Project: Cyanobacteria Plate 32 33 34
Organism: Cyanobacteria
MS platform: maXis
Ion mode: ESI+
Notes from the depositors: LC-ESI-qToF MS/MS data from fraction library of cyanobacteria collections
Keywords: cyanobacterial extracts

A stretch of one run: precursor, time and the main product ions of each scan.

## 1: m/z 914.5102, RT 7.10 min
m/z	105.070	171.062	184.074	199.096	224.114	376.206	463.252	910.555	911.562	912.579	914.507
RA	8.2	9.3	26.1	10.3	5.3	5.6	9.1	17.5	13.2	9.2	100.0

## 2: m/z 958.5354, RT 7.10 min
m/z	121.065	184.077	196.072	243.121	330.190	956.607	958.538
RA	10.4	7.9	6.5	6.0	9.8	6.7	100.0

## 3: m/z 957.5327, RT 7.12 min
m/z	105.070	133.085	184.074	225.129	251.142	252.139	253.158	267.132	271.150	329.190	330.190	347.160	375.221	936.550	952.577	953.581	954.585	957.535
RA	8.3	7.8	3.2	7.7	7.3	3.2	3.1	4.9	4.7	9.7	4.2	3.1	3.3	3.2	5.6	27.7	15.7	100.0

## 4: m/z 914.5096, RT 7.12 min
m/z	105.069	184.074	271.146	909.541	910.554	914.511
RA	12.9	61.6	14.0	12.5	9.4	100.0

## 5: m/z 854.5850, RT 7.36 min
m/z	184.074	185.074	851.640	854.587
RA	64.4	12.7	14.5	100.0

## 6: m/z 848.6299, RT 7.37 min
m/z	104.108	131.070	133.087	134.088	163.114	177.113	184.074	254.099	635.384	636.380	831.584	832.625	848.628
RA	5.3	6.7	59.6	14.2	5.5	15.5	31.3	5.9	9.9	8.4	6.0	5.6	100.0

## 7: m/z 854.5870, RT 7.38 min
m/z	184.073	185.071	589.466	850.623	852.545	854.586
RA	42.9	11.8	12.9	19.4	14.6	100.0

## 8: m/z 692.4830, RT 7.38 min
m/z	184.074	185.077	196.074	230.162	690.485	692.482
RA	100.0	10.8	18.3	5.8	6.8	50.5

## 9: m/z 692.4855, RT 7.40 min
m/z	128.090	184.073	185.079	186.078	196.072	689.465	692.484
RA	4.8	100.0	14.9	7.8	20.9	4.7	36.7

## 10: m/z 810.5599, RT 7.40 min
m/z	133.085	177.117	184.073	311.258	313.277	331.283	550.484	675.376	806.605	807.605	808.460	808.505	808.603	810.562
RA	7.1	7.8	17.5	8.3	15.3	7.5	5.6	9.7	7.4	6.1	5.3	6.5	7.7	100.0

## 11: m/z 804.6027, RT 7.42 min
m/z	133.086	177.112	184.074	547.320	591.357	592.357	593.368	787.580	804.604
RA	30.0	17.2	13.6	3.4	20.0	5.9	3.8	3.7	100.0

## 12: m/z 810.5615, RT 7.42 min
m/z	133.085	184.075	311.257	313.273	313.325	444.311	549.488	806.609	810.562
RA	6.0	13.5	7.1	8.9	3.6	3.8	6.7	6.4	100.0

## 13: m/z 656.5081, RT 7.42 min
m/z	100.114	392.268	500.394	501.402	654.272	654.448	656.509
RA	5.3	9.1	7.8	3.8	3.7	4.0	100.0

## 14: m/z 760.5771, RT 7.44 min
m/z	117.092	131.068	133.086	177.111	184.072	221.135	262.174	283.174	309.184	547.330	548.336	743.559	760.578
RA	4.2	4.0	31.8	11.1	8.6	3.6	2.8	3.7	3.3	32.4	5.9	5.4	100.0

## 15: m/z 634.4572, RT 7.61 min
m/z	437.229	631.497	631.777	632.248	634.458
RA	6.2	3.6	5.5	4.3	100.0

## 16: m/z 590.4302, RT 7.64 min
m/z	393.214	588.402	588.466	590.433
RA	12.1	7.7	7.6	100.0

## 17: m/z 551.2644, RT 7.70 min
m/z	184.075	254.101	421.244	449.200	449.229	451.249	460.233	461.237	463.211	522.232	523.265	525.262	533.254	534.264	549.316	551.264
RA	5.8	6.5	8.8	7.7	8.3	4.7	4.4	8.4	9.0	7.4	9.9	4.5	16.1	11.9	8.4	100.0

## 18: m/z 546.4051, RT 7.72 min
m/z	144.066	404.311	546.404
RA	24.6	15.0	100.0

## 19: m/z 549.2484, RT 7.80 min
m/z	104.109	419.220	420.226	421.245	433.200	452.219	461.211	476.220	477.226	493.256	521.251	522.260	533.273	546.431	547.341	547.442	549.248
RA	5.4	4.1	8.0	7.1	4.6	6.4	9.1	7.1	7.2	11.6	10.1	7.5	5.6	4.6	4.2	5.5	100.0

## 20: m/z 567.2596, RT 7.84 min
m/z	184.071	313.274	337.107	435.213	450.245	451.238	465.222	475.260	477.262	493.259	505.246	509.213	523.274	538.255	539.260	540.269	549.242	550.255	564.262	565.273	565.324	567.259
RA	6.9	6.5	5.3	8.7	5.5	8.1	16.2	6.0	5.6	8.7	5.8	7.9	10.2	6.1	9.0	5.4	18.9	7.3	5.4	5.7	6.4	100.0

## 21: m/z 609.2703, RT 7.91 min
m/z	184.072	476.218	476.260	477.224	478.231	479.241	485.228	486.222	493.225	503.243	521.209	521.255	522.256	531.236	535.234	550.257	551.255	559.235	560.239	591.256	592.270	609.267
RA	9.3	15.5	5.8	14.7	6.3	8.5	8.0	7.7	6.5	11.9	6.3	7.4	8.8	17.6	6.7	18.9	6.7	9.4	5.6	11.0	7.1	100.0

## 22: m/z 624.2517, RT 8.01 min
m/z	184.074	386.252	393.971	455.985	475.998	477.227	477.987	491.207	492.210	492.248	519.238	536.240	537.243	540.003	541.017	551.264	558.013	563.219	621.231	622.027	622.238	624.249
RA	6.5	5.4	6.1	9.4	6.2	6.1	6.4	34.0	8.7	7.3	5.6	30.5	15.5	11.3	5.2	5.8	5.5	5.3	6.8	100.0	5.0	28.3

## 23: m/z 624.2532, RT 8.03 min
m/z	287.944	289.943	291.938	331.952	393.965	413.973	452.217	455.989	475.993	477.988	491.205	492.203	503.241	521.208	536.239	537.246	538.258	540.004	563.225	608.262	622.029	624.257
RA	4.8	5.8	5.8	5.1	7.2	5.7	5.9	5.3	5.8	6.4	9.7	6.2	4.4	4.5	12.8	10.4	4.6	5.4	4.5	5.1	100.0	10.1

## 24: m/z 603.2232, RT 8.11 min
m/z	444.224	471.176	473.230	474.236	484.216	485.230	486.210	487.205	497.196	498.204	499.207	500.217	501.226	502.228	527.222	528.202	529.218	530.228	531.203	547.226	550.221	603.219
RA	14.9	12.7	13.0	24.4	16.5	17.2	11.3	15.5	13.5	16.6	20.6	59.3	40.0	26.4	22.5	14.9	47.0	19.7	14.1	17.4	23.3	100.0

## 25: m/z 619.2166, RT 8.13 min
m/z	393.970	413.981	471.218	472.226	473.232	474.241	475.240	477.987	488.221	489.226	490.232	491.245	497.196	498.201	499.213	500.216	517.223	532.206	534.226	535.232	558.015	619.219
RA	20.1	22.7	30.0	51.9	40.1	83.1	32.3	16.6	18.6	16.8	30.2	21.1	17.2	17.0	23.2	39.2	26.8	24.4	48.3	23.7	21.1	100.0

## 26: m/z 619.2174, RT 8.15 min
m/z	331.958	413.979	457.197	458.204	459.212	472.225	473.232	474.240	475.243	475.992	487.210	489.226	490.233	497.199	498.198	499.211	500.219	532.210	534.224	535.226	540.005	619.215
RA	16.9	18.2	18.7	19.2	15.9	68.5	22.5	97.8	21.4	16.9	17.2	40.4	23.0	25.6	23.9	25.5	31.3	15.6	86.7	30.6	58.5	100.0

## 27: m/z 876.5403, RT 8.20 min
m/z	125.002	184.073	185.077	268.110	607.401	873.546	874.577	876.533
RA	4.4	100.0	4.7	3.6	3.9	6.1	4.3	27.0

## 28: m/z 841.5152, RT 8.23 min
m/z	104.110	124.998	184.073	185.074	196.074	615.492	640.374	653.233	825.528	837.486	837.588	838.500	838.628	839.499	839.549	839.625	841.514
RA	6.0	6.3	100.0	7.6	28.1	13.7	5.5	9.5	7.9	7.1	5.9	9.7	15.1	13.6	5.5	5.9	10.6

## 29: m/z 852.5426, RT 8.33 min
m/z	184.073	185.074	836.531	849.586	850.555	852.544
RA	100.0	6.3	5.5	5.7	12.3	11.2

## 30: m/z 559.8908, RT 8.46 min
m/z	128.071	135.117	136.121	144.068	177.116	210.119	222.137	322.240	335.249	531.378	532.382	533.383	551.378	552.369
RA	70.6	10.6	8.0	9.0	4.4	8.3	4.7	9.5	4.3	100.0	45.4	7.9	5.8	6.1

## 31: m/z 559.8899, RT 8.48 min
m/z	128.070	129.073	135.118	144.065	177.109	221.144	531.378	532.382	532.450	533.386	551.368	551.880
RA	45.8	8.4	7.9	18.1	5.9	11.5	100.0	35.1	8.7	11.0	7.6	8.3

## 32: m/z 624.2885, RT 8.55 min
m/z	459.218	460.224	476.221	485.233	486.204	503.241	515.241	516.246	519.236	521.255	522.255	531.237	532.242	540.005	549.248	550.251	559.233	560.237	591.261	592.261	622.028	624.288
RA	7.4	7.3	8.3	19.7	9.3	10.6	22.5	9.4	8.2	16.5	9.2	34.0	18.7	7.1	56.8	26.0	31.9	9.8	41.5	14.4	58.8	100.0

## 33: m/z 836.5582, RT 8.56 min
m/z	125.001	131.083	184.073	185.074	196.073	222.093	260.147	274.161	337.271	502.366	537.228	615.492	629.420	645.435	646.427	710.457	750.481	816.521	833.634	834.509	834.594	836.560
RA	4.1	5.8	100.0	8.7	7.0	4.1	3.8	9.1	7.3	5.7	5.3	5.0	4.6	5.8	4.6	3.9	5.3	3.9	5.9	4.9	8.8	15.9

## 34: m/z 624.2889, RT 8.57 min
m/z	475.994	476.220	477.989	485.232	486.208	503.244	504.246	515.242	519.234	521.253	531.238	532.243	535.228	540.009	549.249	550.251	559.233	560.233	591.258	592.260	622.028	624.290
RA	10.1	14.9	10.9	19.0	10.3	17.6	11.4	26.7	9.7	19.4	63.3	20.3	9.4	19.1	60.1	33.9	46.0	17.8	32.0	19.6	79.5	100.0

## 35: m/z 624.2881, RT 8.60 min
m/z	476.218	478.232	485.235	487.203	503.243	515.245	531.239	532.239	538.253	540.003	547.233	548.235	549.248	550.252	559.230	591.255	592.263	605.275	621.270	622.028	622.265	624.290
RA	8.4	8.5	9.1	8.8	9.1	16.8	20.3	8.8	8.9	21.2	12.4	9.4	25.0	10.9	19.5	11.5	9.0	8.6	16.8	100.0	15.5	52.8

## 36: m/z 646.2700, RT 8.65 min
m/z	184.070	329.177	511.251	522.203	533.255	537.225	538.229	541.221	555.231	581.213	581.287	582.220	601.281	613.227	627.256	628.260	644.010	644.426	646.270
RA	7.2	6.7	9.0	7.3	9.4	43.5	44.7	5.6	16.3	17.8	5.5	10.6	6.2	8.6	5.5	15.8	6.3	7.0	100.0

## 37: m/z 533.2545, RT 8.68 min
m/z	133.086	254.103	461.251	475.256	500.217	501.217	503.195	515.243	516.248	531.326	531.372	533.252
RA	5.3	5.2	5.3	5.4	6.0	6.4	6.9	34.7	10.0	7.7	8.6	100.0

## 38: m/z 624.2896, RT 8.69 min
m/z	455.988	475.239	476.220	477.228	477.985	485.232	503.243	513.222	515.241	521.256	531.238	532.246	533.251	540.002	549.244	550.255	551.266	559.236	560.236	605.272	622.030	624.290
RA	9.4	10.7	10.1	12.8	10.3	12.7	11.4	11.8	18.8	11.7	32.4	12.3	12.4	16.7	19.7	32.2	21.9	23.7	23.9	19.0	100.0	74.6

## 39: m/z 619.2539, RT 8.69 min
m/z	472.226	474.237	475.994	485.225	486.201	498.204	499.209	500.220	501.226	529.186	531.243	540.004	543.196	545.223	546.218	549.247	551.260	558.011	559.234	605.272	617.240	619.251
RA	12.0	11.0	16.6	13.1	13.6	17.3	21.5	38.7	21.7	14.0	17.1	29.4	10.5	23.5	10.1	11.9	20.0	26.9	20.2	10.3	40.6	100.0

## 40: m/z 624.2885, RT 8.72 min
m/z	291.939	351.962	393.972	415.967	475.991	476.219	477.216	477.985	485.231	500.224	504.249	521.259	531.235	540.006	549.244	550.252	551.266	559.235	560.232	621.250	622.028	624.284
RA	7.3	6.9	8.1	8.9	7.0	4.8	6.6	13.2	6.3	6.5	5.8	5.2	7.1	8.0	8.5	7.7	9.7	7.0	4.8	6.3	100.0	26.6

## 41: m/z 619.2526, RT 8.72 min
m/z	191.960	289.940	331.949	353.952	393.970	413.974	455.988	475.999	477.996	497.190	498.205	499.209	500.230	501.226	531.243	540.007	545.210	601.497	605.268	616.424	617.248	619.249
RA	36.0	31.7	33.3	27.0	43.7	59.0	34.3	31.7	55.3	28.0	27.3	29.0	35.3	30.3	26.7	61.3	51.0	37.0	36.3	43.7	100.0	53.7

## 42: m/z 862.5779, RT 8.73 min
m/z	104.111	132.103	184.073	185.075	233.176	313.275	583.263	586.390	607.247	776.496	816.542	842.528	843.537	859.536	859.593	860.544	862.570
RA	4.1	9.2	100.0	13.5	4.5	9.2	4.5	4.3	6.8	5.5	5.5	6.3	4.3	6.3	5.3	15.6	17.3

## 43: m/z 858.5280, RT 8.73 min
m/z	125.000	146.979	184.073	185.074	196.070	260.143	301.214	776.501	842.547	854.570	855.547	856.521	856.577	858.531
RA	5.4	4.3	100.0	10.3	7.6	4.8	7.0	4.3	4.3	12.9	4.7	5.2	4.3	18.6

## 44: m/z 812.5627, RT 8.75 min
m/z	184.073	512.376	514.366	726.501	729.530	775.520	792.505	793.522	808.613	809.484	809.584	810.586	812.564
RA	100.0	6.2	10.0	6.4	8.8	9.8	6.2	8.5	5.5	7.0	5.7	13.6	18.3

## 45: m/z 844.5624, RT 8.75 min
m/z	117.090	132.101	184.073	185.082	313.284	314.277	616.502	639.369	805.499	808.538	826.550	827.564	828.572	840.573	841.516	841.585	842.524
RA	4.7	6.9	100.0	12.9	11.0	6.3	9.4	8.1	5.3	8.4	10.8	7.0	5.4	7.1	14.7	8.9	15.2

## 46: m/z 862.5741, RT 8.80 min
m/z	184.073	185.075	186.078	196.076	260.153	274.162	401.283	583.256	584.264	736.464	801.511	806.516	816.530	826.548	842.525	843.535	858.579	860.539	862.569
RA	100.0	14.3	6.5	6.7	5.7	5.9	4.3	4.9	9.5	4.7	4.9	4.7	4.2	7.6	8.2	6.8	5.5	15.9	18.3

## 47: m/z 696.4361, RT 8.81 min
m/z	144.103	184.072	204.153	236.152	500.383	668.512	680.532	694.525	696.437
RA	5.3	100.0	5.3	11.6	10.0	10.3	5.9	8.4	28.1

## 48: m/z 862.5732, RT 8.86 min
m/z	184.072	185.076	274.165	579.234	601.386	607.247	641.450	696.439	842.546	843.525	859.517	860.538	862.566
RA	100.0	9.3	4.0	5.0	4.0	7.4	5.3	5.3	3.9	6.1	5.7	13.8	15.7

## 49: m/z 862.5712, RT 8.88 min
m/z	182.105	184.074	185.075	600.380	736.474	797.490	826.530	842.527	843.527	844.547	859.563	860.553	860.644	862.578
RA	5.4	100.0	8.5	3.6	4.9	3.8	3.8	4.6	3.9	3.8	5.7	11.9	6.3	17.3

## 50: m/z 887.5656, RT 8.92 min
m/z	184.073	185.076	548.240	549.249	591.259	592.274	609.269	610.269	884.548	885.565
RA	100.0	5.5	5.0	6.1	5.0	9.3	10.4	4.0	8.5	4.9

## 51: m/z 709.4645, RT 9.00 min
m/z	119.088	184.073	196.069	667.404	709.466
RA	2.3	2.3	5.5	3.4	100.0

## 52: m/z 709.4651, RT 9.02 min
m/z	184.077	196.075	472.397	667.421	668.424	707.457	709.465
RA	0.6	1.1	0.7	1.9	1.0	0.6	100.0

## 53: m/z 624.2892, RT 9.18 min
m/z	435.217	449.231	450.241	462.203	463.213	464.215	465.220	477.230	478.234	479.236	521.217	521.257	522.221	535.239	536.238	549.248	550.258	551.260	552.263	595.255	622.029	624.289
RA	11.5	5.0	7.8	4.5	17.9	7.0	3.4	22.3	19.6	5.6	8.5	3.4	4.8	9.1	7.8	4.0	100.0	41.9	11.7	5.0	29.3	82.7

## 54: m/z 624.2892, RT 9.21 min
m/z	331.952	421.241	435.217	436.223	450.242	463.212	464.217	477.225	477.992	478.232	479.241	521.220	535.233	536.237	537.244	540.007	550.257	551.260	552.263	595.256	622.029	624.290
RA	4.2	5.1	9.0	3.9	8.8	17.9	7.7	24.0	4.1	19.6	3.5	8.4	7.9	5.3	5.1	8.6	100.0	41.1	7.1	6.1	35.2	67.9

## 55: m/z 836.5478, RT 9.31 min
m/z	184.072	313.276	337.269	539.288	576.512	591.375	752.504	833.591	834.520	834.612	836.535
RA	100.0	11.1	5.6	12.3	6.3	7.2	6.3	5.5	6.9	9.0	18.6

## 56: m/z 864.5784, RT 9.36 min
m/z	184.073	185.076	346.186	797.475	844.550	860.531	860.587	861.536	862.553	864.583
RA	100.0	8.5	4.2	4.7	4.6	5.2	5.6	5.0	11.4	13.1

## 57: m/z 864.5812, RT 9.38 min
m/z	133.099	184.073	797.473	845.561	861.533	862.558	864.584
RA	4.5	100.0	7.4	4.8	4.6	6.3	9.7

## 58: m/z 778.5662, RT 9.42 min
m/z	184.074	264.267	265.255	282.278	300.288	301.294	302.269	311.254	313.273	340.286	548.495	549.483	550.488	566.512	584.523	602.535	603.538	604.546	679.406	775.497	776.507	778.567
RA	36.7	36.2	12.1	52.6	27.5	10.6	9.6	13.2	8.2	14.2	9.4	19.7	8.0	11.6	25.0	100.0	33.6	10.2	8.0	22.2	28.2	64.8

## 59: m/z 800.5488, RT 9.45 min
m/z	119.084	184.073	312.268	313.270	585.438	624.522	624.600	625.516	626.520	637.358	796.543	797.485	798.489	798.579	800.549
RA	7.8	59.7	5.1	6.7	5.1	35.1	8.0	16.6	9.3	6.3	10.6	29.6	25.2	17.8	100.0

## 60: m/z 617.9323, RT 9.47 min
m/z	133.086	144.079	293.204	346.234	477.986	540.009	558.023	607.430	617.931
RA	50.8	37.1	64.5	37.7	37.1	100.0	46.9	42.3	75.4

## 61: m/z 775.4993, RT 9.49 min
m/z	109.101	184.073	264.268	265.251	282.280	283.278	300.291	308.262	315.285	326.266	340.284	380.311	549.483	550.488	566.519	584.521	585.521	602.534	603.541	760.546	773.582	775.500
RA	6.5	33.3	12.3	16.5	30.7	8.7	18.6	5.9	6.1	7.5	10.6	6.6	21.8	6.9	12.7	24.4	6.6	100.0	15.0	6.4	9.9	34.1

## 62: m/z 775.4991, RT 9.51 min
m/z	109.106	184.074	252.267	264.268	265.254	266.248	282.279	282.317	300.290	326.267	340.280	358.299	548.511	549.486	550.490	566.516	584.524	585.519	602.536	603.539	772.571	775.503
RA	7.0	27.6	7.6	28.0	19.1	7.0	55.8	8.6	30.3	7.7	9.5	8.0	9.3	20.4	13.3	14.3	34.3	17.2	100.0	26.9	6.5	35.3

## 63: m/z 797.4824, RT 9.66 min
m/z	104.107	125.002	157.100	184.073	185.077	239.182	311.261	313.272	546.422	587.462	599.405	611.458	694.499	740.559	778.534	782.591	794.531	795.562	797.476
RA	6.5	4.8	7.6	100.0	10.9	4.3	6.6	7.8	4.1	12.3	4.3	6.2	6.4	5.3	10.2	4.7	6.6	8.9	19.7
